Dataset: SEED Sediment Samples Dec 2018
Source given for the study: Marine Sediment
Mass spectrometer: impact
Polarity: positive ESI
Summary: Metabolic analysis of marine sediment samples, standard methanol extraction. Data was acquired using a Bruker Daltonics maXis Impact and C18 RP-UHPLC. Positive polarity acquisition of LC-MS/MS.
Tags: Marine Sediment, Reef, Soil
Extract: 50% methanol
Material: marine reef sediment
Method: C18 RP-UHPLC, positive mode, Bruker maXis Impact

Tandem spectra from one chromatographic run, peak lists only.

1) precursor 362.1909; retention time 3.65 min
Strong (50-100%): 362.1893. Medium (15-50%): 321.6658. Weak (0-15%): 89.0600 133.0854 277.0966 293.6848 330.6707 233.0710.

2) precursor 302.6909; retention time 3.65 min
Strong (50-100%): 302.6900 293.6850. Medium (15-50%): 237.1430 228.1387 294.1863 285.1815 246.1503. Weak (0-15%): 263.1763 271.1755 265.1240 276.1737 96.0810 262.1737 219.1338.

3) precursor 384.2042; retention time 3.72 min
Strong (50-100%): 384.2032. Weak (0-15%): 233.0726 89.0608 145.0143 144.0744 382.1937.

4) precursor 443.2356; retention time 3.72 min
Strong (50-100%): 443.2334. Medium (15-50%): 440.2287 440.7278. Weak (0-15%): 349.1820 231.1252 437.2342.

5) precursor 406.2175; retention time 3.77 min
Strong (50-100%): 406.2182. Weak (0-15%): 89.0610 403.7083 403.2103 133.0858 177.1123.

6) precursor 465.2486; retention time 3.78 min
Strong (50-100%): 465.2503 463.3251. Medium (15-50%): 462.2408. Weak (0-15%): 462.7412 207.0517 133.0831.

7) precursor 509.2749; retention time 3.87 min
Strong (50-100%): 509.2734. Weak (0-15%): 506.2613 506.7736 507.2689 481.2608.

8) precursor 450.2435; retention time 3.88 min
Strong (50-100%): 450.2410. Weak (0-15%): 447.2333 447.7369 425.2133 135.0825 89.0580 144.0747.

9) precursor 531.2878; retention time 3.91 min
Strong (50-100%): 531.2884. Weak (0-15%): 528.7831 261.1324 529.2886 528.2778.

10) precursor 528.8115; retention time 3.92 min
Strong (50-100%): 525.2891 506.2636 101.0559.

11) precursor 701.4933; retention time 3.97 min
Strong (50-100%): 701.4929. Weak (0-15%): 644.0094.

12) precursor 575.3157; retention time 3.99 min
Strong (50-100%): 575.3128. Weak (0-15%): 572.3056 572.8008 573.3137 133.0853 393.1995.

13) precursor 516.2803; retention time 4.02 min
Strong (50-100%): 516.2817. Weak (0-15%): 513.7714 513.2698.

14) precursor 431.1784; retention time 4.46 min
Strong (50-100%): 431.1784. Medium (15-50%): 124.9370. Weak (0-15%): 287.0636 185.1146 288.0657.

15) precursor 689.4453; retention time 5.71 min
Strong (50-100%): 689.4463. Weak (0-15%): 288.9212.

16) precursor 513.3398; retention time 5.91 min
Strong (50-100%): 513.3380. Medium (15-50%): 303.1411 215.0896. Weak (0-15%): 217.1030 511.3195 171.0617 304.1486 173.0758 216.0871 321.2375 80.9494.

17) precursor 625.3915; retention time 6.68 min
Strong (50-100%): 622.0288. Medium (15-50%): 625.3920 623.0314. Weak (0-15%): 540.0060 477.9901 558.0179.

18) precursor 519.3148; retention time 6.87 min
Strong (50-100%): 519.3127. Weak (0-15%): 227.2009 517.3745.

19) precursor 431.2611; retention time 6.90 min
Strong (50-100%): 431.2625. Medium (15-50%): 227.1994 429.3178. Weak (0-15%): 158.9680 228.2027 174.0694.

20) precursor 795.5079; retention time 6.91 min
Strong (50-100%): 795.5078. Weak (0-15%): 227.2012.

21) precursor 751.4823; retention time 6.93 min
Strong (50-100%): 751.4826. Weak (0-15%): 619.4041.

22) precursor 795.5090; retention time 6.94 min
Strong (50-100%): 795.5070. Weak (0-15%): 663.4208 664.4258.

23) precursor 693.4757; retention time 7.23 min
Strong (50-100%): 693.4750. Weak (0-15%): 226.9531 216.9229 158.9628 288.9211.

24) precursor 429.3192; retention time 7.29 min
Strong (50-100%): 429.3184. Weak (0-15%): 311.2946 312.2966 158.9643 313.3028 226.9468.

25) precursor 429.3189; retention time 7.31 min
Strong (50-100%): 429.3185. Medium (15-50%): 311.2918. Weak (0-15%): 312.2949 158.9631 90.9739.

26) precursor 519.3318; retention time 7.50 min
Strong (50-100%): 519.3318. Weak (0-15%): 128.9527 147.0999.

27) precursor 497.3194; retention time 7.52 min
Strong (50-100%): 497.3203. Weak (0-15%): 226.9484 158.9634 132.9874.

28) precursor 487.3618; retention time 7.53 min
Strong (50-100%): 487.3607. Weak (0-15%): 133.1010 128.9536 158.9622.

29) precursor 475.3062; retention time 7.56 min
Strong (50-100%): 475.3048. Weak (0-15%): 200.9515 64.9785.

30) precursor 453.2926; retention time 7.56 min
Strong (50-100%): 453.2932.

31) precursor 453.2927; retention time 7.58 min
Strong (50-100%): 453.2926.

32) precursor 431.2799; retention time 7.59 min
Strong (50-100%): 431.2797. Weak (0-15%): 311.2949 90.9792 226.9553.

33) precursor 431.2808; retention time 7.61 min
Strong (50-100%): 431.2782. Medium (15-50%): 158.9643. Weak (0-15%): 311.2950.

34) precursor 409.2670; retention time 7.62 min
Strong (50-100%): 409.2661.

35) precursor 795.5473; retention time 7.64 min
Strong (50-100%): 795.5455. Weak (0-15%): 226.9567 216.9206 200.9539 90.9757 158.9654 264.9267.

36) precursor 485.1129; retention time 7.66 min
Strong (50-100%): 485.1125. Weak (0-15%): 128.9522.

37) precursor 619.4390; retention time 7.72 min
Strong (50-100%): 619.4394. Medium (15-50%): 540.0064. Weak (0-15%): 477.9873 558.0170 393.9706 475.9936 455.9901 413.9754 415.9716 457.9805 331.9540 351.9606 125.9915 353.9575.

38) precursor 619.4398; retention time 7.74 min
Strong (50-100%): 619.4391. Medium (15-50%): 540.0068. Weak (0-15%): 477.9903 558.0150 475.9924 455.9854 393.9721 415.9713 413.9752 541.0081 331.9516 351.9608 289.9426 457.9859.

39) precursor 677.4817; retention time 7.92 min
Strong (50-100%): 677.4803. Medium (15-50%): 200.9522. Weak (0-15%): 336.9263 226.9527 158.9652.

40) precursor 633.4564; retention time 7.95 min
Strong (50-100%): 633.4557. Medium (15-50%): 226.9514. Weak (0-15%): 90.9772 353.2698 304.2632 158.9637 128.9568.

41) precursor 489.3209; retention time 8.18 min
Strong (50-100%): 489.3214. Weak (0-15%): 158.9629 216.9188 90.9764 487.3568 265.0743.

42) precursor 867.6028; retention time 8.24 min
Strong (50-100%): 867.6040. Weak (0-15%): 226.9490 200.9527 158.9653 216.9231 336.9261.

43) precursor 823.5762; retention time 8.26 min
Strong (50-100%): 823.5762. Weak (0-15%): 226.9520 200.9508 158.9637 218.9176 216.9197 354.8932.

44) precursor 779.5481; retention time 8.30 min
Strong (50-100%): 779.5500. Weak (0-15%): 301.2067 200.9522 368.8839.

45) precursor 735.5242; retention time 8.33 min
Strong (50-100%): 735.5232. Weak (0-15%): 200.9514 401.2992.

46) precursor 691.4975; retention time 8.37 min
Strong (50-100%): 691.4973. Weak (0-15%): 226.9511 216.9211 158.9627 90.9763 200.9512 218.9196 362.9299 352.8951 264.9287 336.9284 689.5315.

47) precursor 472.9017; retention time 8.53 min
Strong (50-100%): 251.0661. Medium (15-50%): 363.1911 120.9651 171.0985 200.9518. Weak (0-15%): 471.3610.

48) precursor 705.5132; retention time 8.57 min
Strong (50-100%): 705.5135. Medium (15-50%): 226.9514. Weak (0-15%): 158.9632 362.9233 200.9509 242.9361 216.9217 232.9100.

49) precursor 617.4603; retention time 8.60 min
Strong (50-100%): 617.4598. Medium (15-50%): 540.0072. Weak (0-15%): 558.0187 477.9928 393.9674 475.9909 455.9910 415.9729 331.9558 413.9773 216.9208 351.9597 289.9398 353.9575.

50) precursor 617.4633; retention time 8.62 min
Strong (50-100%): 540.0070 617.4606. Medium (15-50%): 477.9891 558.0162 455.9893 393.9704 475.9940 413.9759. Weak (0-15%): 351.9633 331.9544 289.9438 415.9747 457.9808 290.9323.

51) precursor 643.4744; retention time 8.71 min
Strong (50-100%): 643.4777. Weak (0-15%): 200.9520 226.9546 158.9639.

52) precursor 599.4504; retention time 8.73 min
Strong (50-100%): 599.4486. Weak (0-15%): 200.9535 312.3278 226.9490 190.9274 311.2912 158.9625.

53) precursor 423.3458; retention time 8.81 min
Strong (50-100%): 423.3443. Weak (0-15%): 90.9764 184.8897 80.9481 158.9640 226.9484.

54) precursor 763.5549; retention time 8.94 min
Strong (50-100%): 763.5555. Weak (0-15%): 226.9498 216.9226 420.8938 200.9525 294.9416 352.9022 158.9628 362.9329 90.9761 80.9521 310.8320 218.9157 556.8785.

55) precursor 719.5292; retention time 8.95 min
Strong (50-100%): 719.5280. Weak (0-15%): 174.9538 226.9517 200.9530 310.9244 378.9137 242.9426 216.9220 158.9659 310.8360 252.8755 242.8461 378.8181 446.9034.

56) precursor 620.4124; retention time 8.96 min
Strong (50-100%): 540.0067. Medium (15-50%): 558.0180 477.9906 393.9717 475.9954 415.9735 455.9860 413.9770. Weak (0-15%): 541.0103 351.9583 331.9536 247.9335 269.9356 289.9422.

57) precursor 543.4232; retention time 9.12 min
Strong (50-100%): 543.4233. Weak (0-15%): 200.9510 226.9534 90.9775 158.9656 252.8745 216.9208 336.9221 226.8780 284.2953 320.8612 311.2913 540.5578 362.8461.

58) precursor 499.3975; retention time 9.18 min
Strong (50-100%): 499.3969. Medium (15-50%): 158.9637. Weak (0-15%): 90.9767 226.9515 184.8897 252.8728 226.8745 185.8969.

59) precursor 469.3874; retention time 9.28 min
Strong (50-100%): 469.3877. Medium (15-50%): 200.9533. Weak (0-15%): 128.9541 90.9765 64.9785 216.9194 184.8881.

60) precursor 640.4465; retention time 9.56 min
Strong (50-100%): 640.4442. Medium (15-50%): 200.9516. Weak (0-15%): 311.2971 226.9527 638.6105 283.2646 90.9781 242.8485 158.9642 232.9096 284.2659 64.9805 252.8766 336.9272.
